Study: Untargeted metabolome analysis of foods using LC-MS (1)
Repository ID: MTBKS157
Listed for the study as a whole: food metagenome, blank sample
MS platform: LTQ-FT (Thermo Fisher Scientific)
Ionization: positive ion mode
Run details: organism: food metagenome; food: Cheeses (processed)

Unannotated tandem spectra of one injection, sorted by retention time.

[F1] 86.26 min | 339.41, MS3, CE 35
- >25%: 265.2974	135.1280	121.1943	148.8800	177.2234	247.3253
- 5-25%: 110.8366	151.2144	124.8656	266.7136	109.1161	164.0771	163.0091	112.9126	190.9802	106.8624	195.2030	170.6578	303.2715	165.0514	139.1116	143.0946	209.3567
- <5%: 181.3729	118.7800	182.2958	185.0099	177.9778

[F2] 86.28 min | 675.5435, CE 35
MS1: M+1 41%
- >25%: 657.6354	609.1988
- 5-25%: 463.7028	515.2827

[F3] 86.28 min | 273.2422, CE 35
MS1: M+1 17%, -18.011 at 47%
- >25%: 255.1479
- <5%: 165.1870	227.0468

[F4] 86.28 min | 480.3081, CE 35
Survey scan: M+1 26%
- >25%: 340.3086	339.3452
- 5-25%: 463.3843

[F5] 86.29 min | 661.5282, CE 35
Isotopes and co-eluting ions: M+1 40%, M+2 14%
- >25%: 643.3548	644.0824	183.9911	395.0828	573.6011	601.5503
- 5-25%: 467.6902	645.2219	420.5034	588.4261	340.2044	377.3353	515.8310	545.6035	341.1931	405.4559

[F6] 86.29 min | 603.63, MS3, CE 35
- >25%: 265.2389	339.3086
- 5-25%: 337.4156	247.2509	529.4013	259.1965	249.1008	321.4048	221.3239	320.3573	303.4160	266.3993	263.2246	273.2670	177.2441
- <5%: 547.4832	301.2676	195.1180	431.9875	267.0927

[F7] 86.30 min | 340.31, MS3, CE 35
- >25%: 266.3470	248.1761	121.0601	136.0921	135.0664
- 5-25%: 265.6007	152.2850	150.0309	149.1418	164.8455	191.9990	205.2404	153.0378	108.0313	163.3050	216.1283	245.8196	122.1427	185.2473	96.1253	111.1061	166.0658	124.6999
- <5%: 123.1015	109.3121	147.2061	137.0157	191.3246	177.3860	127.1869

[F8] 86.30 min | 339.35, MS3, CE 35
- >25%: 265.3405	247.3481	121.0447
- 5-25%: 135.0277	109.1886	163.1453	198.5331	181.2218

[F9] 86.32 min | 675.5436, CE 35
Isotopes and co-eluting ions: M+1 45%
- >25%: 657.5518
- 5-25%: 656.9188	464.7089	629.8002	598.6933	658.2758
- <5%: 515.7501	596.5654	573.7840	608.4584	372.3382	637.2807	621.0347	404.2019	639.5175

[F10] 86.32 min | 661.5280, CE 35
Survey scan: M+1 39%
- >25%: 643.5318	585.7154	587.1459	575.0751	383.1514	520.8755
- 5-25%: 411.0161	377.4082	315.3564	644.3774	453.1925	503.9487

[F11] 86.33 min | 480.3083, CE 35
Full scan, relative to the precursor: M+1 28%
- >25%: 340.3405
- 5-25%: 339.2957	463.2982

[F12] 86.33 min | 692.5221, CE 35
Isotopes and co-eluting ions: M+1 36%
- >25%: 551.5418
- 5-25%: 550.8652

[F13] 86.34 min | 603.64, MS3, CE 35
- >25%: 265.2869	339.3502
- 5-25%: 321.2767	529.3810	247.3691	530.0192	339.9792	301.4029
- <5%: 303.2469

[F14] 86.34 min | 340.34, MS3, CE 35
- >25%: 266.2235	248.2967	265.1948	109.9610	150.1959
- 5-25%: 164.2166	135.0525	140.0037	168.1546	191.9735	154.2403	149.1280	135.9067	188.0056	122.0608	124.0423	178.3264	163.0737
- <5%: 223.6720	111.3428	207.3587

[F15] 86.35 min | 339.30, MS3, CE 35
- >25%: 223.2550	134.9328	265.1996
- 5-25%: 109.1964	209.4232	321.2800	247.0921	121.0066	148.9332

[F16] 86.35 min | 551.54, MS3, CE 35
- >25%: 284.9349	209.1880

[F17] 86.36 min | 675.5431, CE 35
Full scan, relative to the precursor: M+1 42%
- >25%: 657.5117
- 5-25%: 221.0686	598.6148	571.1422	559.7638	648.5781	643.0462	365.2399
- <5%: 565.2437	658.3884	399.6875	578.3411

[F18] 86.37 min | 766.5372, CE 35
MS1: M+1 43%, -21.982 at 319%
- >25%: 625.4966

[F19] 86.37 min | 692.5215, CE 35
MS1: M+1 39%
- >25%: 551.6751
- 5-25%: 551.0268
- <5%: 664.3442

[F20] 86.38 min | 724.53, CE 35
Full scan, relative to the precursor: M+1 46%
- >25%: 364.3151
- 5-25%: 361.3780	706.4478	664.5816
- <5%: 599.6802

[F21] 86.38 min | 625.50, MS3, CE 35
- >25%: 341.3378	339.4628
- 5-25%: 395.3885	267.8099
- <5%: 435.4599

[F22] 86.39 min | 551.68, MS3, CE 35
- >25%: 238.9203	269.3176
- 5-25%: 249.4518	211.2296	323.6736	257.5948	533.6896

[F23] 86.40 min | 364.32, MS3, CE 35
- >25%: 266.3409

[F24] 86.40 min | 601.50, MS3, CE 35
- >25%: 527.6529	233.8302	337.6196	317.0928	457.3228
- 5-25%: 337.0074	341.3683	386.8850	223.0869

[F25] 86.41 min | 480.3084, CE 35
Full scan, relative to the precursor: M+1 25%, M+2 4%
- >25%: 339.3189
- 5-25%: 462.3044

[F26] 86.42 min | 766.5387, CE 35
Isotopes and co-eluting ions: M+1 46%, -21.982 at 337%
- >25%: 625.6472
- <5%: 723.5844

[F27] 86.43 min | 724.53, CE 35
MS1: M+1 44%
- >25%: 364.3040
- 5-25%: 361.4128	706.5649
- <5%: 583.4744

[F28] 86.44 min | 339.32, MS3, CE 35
- >25%: 265.1580	247.2341	135.0991
- 5-25%: 121.0665	165.2571	108.9195	177.1044	149.1284	190.9896	163.1855	167.0872	137.1977	123.0367	139.0464	106.9143
- <5%: 151.0580	96.9404	219.2467

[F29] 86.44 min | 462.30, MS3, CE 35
- >25%: 265.0775	376.2263	419.4810	247.3775

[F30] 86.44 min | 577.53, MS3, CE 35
- >25%: 265.0315	295.5256	405.9467	247.3803
- 5-25%: 182.5323	503.5224	311.4048	237.1113
